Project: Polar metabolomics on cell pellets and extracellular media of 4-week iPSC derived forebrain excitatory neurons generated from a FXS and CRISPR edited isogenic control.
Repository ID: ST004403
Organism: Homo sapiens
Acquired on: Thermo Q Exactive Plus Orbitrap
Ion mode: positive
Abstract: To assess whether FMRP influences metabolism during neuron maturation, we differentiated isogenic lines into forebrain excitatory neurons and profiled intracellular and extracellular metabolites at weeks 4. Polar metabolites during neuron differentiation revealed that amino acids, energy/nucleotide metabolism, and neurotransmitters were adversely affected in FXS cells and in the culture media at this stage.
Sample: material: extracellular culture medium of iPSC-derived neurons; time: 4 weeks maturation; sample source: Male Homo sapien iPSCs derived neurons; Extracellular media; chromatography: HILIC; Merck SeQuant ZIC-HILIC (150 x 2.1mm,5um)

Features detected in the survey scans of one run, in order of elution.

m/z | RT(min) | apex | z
114.105 | 15.41 | 4.3e4 | -
198.001 | 15.43 | 5.8e4 | -
192.102 | 15.43 | 4.5e4 | -
107.086 | 15.43 | 4.2e4 | -
365.207 | 15.43 | 3.6e4 | -
212.033 | 15.46 | 5.5e4 | -
116.082 | 15.46 | 5.2e4 | -
75.064 | 15.46 | 5.1e4 | -
112.059 | 15.46 | 3.5e4 | -
180.904 | 15.48 | 5.1e4 | -
198.128 | 15.48 | 4.8e4 | -
113.091 | 15.48 | 3.7e4 | -
98.080 | 15.48 | 3.3e4 | -
133.101 | 15.50 | 4.9e4 | -
153.091 | 15.53 | 5.8e4 | -
168.066 | 15.55 | 5.7e4 | -
216.123 | 15.55 | 5.0e4 | -
183.102 | 15.55 | 4.9e4 | -
139.062 | 15.55 | 4.7e4 | -
123.117 | 15.55 | 4.5e4 | -
205.109 | 15.55 | 4.2e4 | -
161.999 | 15.55 | 4.0e4 | -
132.150 | 15.55 | 4.0e4 | -
189.123 | 15.55 | 3.9e4 | -
113.104 | 15.55 | 3.6e4 | -
428.276 | 15.58 | 2.0e5 | -
237.196 | 15.58 | 7.2e4 | -
162.113 | 15.58 | 6.8e4 | -
191.093 | 15.58 | 6.5e4 | -
201.160 | 15.58 | 6.1e4 | -
197.092 | 15.58 | 5.9e4 | -
212.085 | 15.58 | 5.7e4 | -
161.092 | 15.58 | 5.6e4 | -
133.076 | 15.58 | 5.1e4 | -
311.269 | 15.58 | 4.9e4 | -
195.113 | 15.58 | 4.8e4 | -
110.097 | 15.58 | 4.8e4 | -
209.139 | 15.58 | 4.8e4 | -
209.190 | 15.58 | 4.7e4 | -
256.984 | 15.58 | 4.6e4 | -
105.070 | 15.58 | 4.6e4 | -
212.128 | 15.58 | 4.5e4 | -
182.081 | 15.58 | 4.4e4 | -
310.216 | 15.58 | 4.4e4 | -
184.097 | 15.58 | 3.6e4 | -
143.118 | 15.60 | 6.2e4 | -
208.170 | 15.60 | 6.1e4 | -
209.165 | 15.60 | 5.8e4 | -
162.076 | 15.60 | 5.6e4 | -
188.942 | 15.60 | 4.5e4 | -
227.201 | 15.60 | 4.4e4 | -
213.149 | 15.60 | 4.0e4 | -
193.122 | 15.63 | 5.6e4 | -
164.921 | 15.63 | 3.8e4 | -
182.118 | 15.65 | 5.5e4 | -
192.175 | 15.65 | 4.8e4 | -
326.280 | 15.65 | 4.4e4 | -
211.097 | 15.65 | 4.4e4 | -
185.129 | 15.65 | 3.9e4 | -
297.960 | 15.67 | 9.7e4 | -
213.094 | 15.67 | 5.8e4 | -
220.206 | 15.70 | 5.1e4 | -
185.165 | 15.70 | 5.0e4 | -
71.069 | 15.70 | 4.9e4 | -
185.117 | 15.70 | 4.7e4 | -
112.062 | 15.70 | 4.5e4 | -
212.106 | 15.70 | 4.5e4 | -
159.169 | 15.72 | 6.0e4 | -
188.092 | 15.72 | 5.3e4 | -
297.242 | 15.72 | 4.9e4 | -
145.170 | 15.72 | 4.3e4 | -
160.116 | 15.75 | 5.4e4 | -
183.102 | 15.75 | 4.4e4 | -
113.060 | 15.77 | 6.0e4 | -
235.180 | 15.77 | 4.5e4 | -
429.279 | 15.79 | 5.6e4 | -
226.180 | 15.79 | 5.5e4 | -
173.082 | 15.79 | 4.7e4 | -
273.960 | 15.79 | 4.5e4 | -
125.091 | 15.79 | 4.5e4 | -
217.191 | 15.79 | 4.4e4 | -
162.103 | 15.79 | 4.4e4 | -
187.098 | 15.79 | 4.4e4 | -
203.184 | 15.79 | 3.7e4 | -
284.207 | 15.82 | 7.4e4 | -
197.129 | 15.82 | 5.7e4 | -
154.061 | 15.82 | 5.0e4 | -
74.095 | 15.84 | 9.8e4 | -
186.124 | 15.84 | 5.0e4 | -
358.233 | 15.84 | 4.5e4 | -
111.044 | 15.87 | 5.1e4 | -
115.076 | 15.87 | 5.1e4 | -
94.046 | 15.87 | 4.9e4 | -
197.017 | 15.89 | 8.5e4 | -
75.064 | 15.89 | 5.1e4 | -
240.143 | 15.89 | 4.6e4 | -
96.064 | 15.89 | 3.8e4 | -
374.903 | 15.91 | 1.5e5 | -
178.108 | 15.91 | 5.7e4 | -
98.080 | 15.91 | 5.4e4 | -
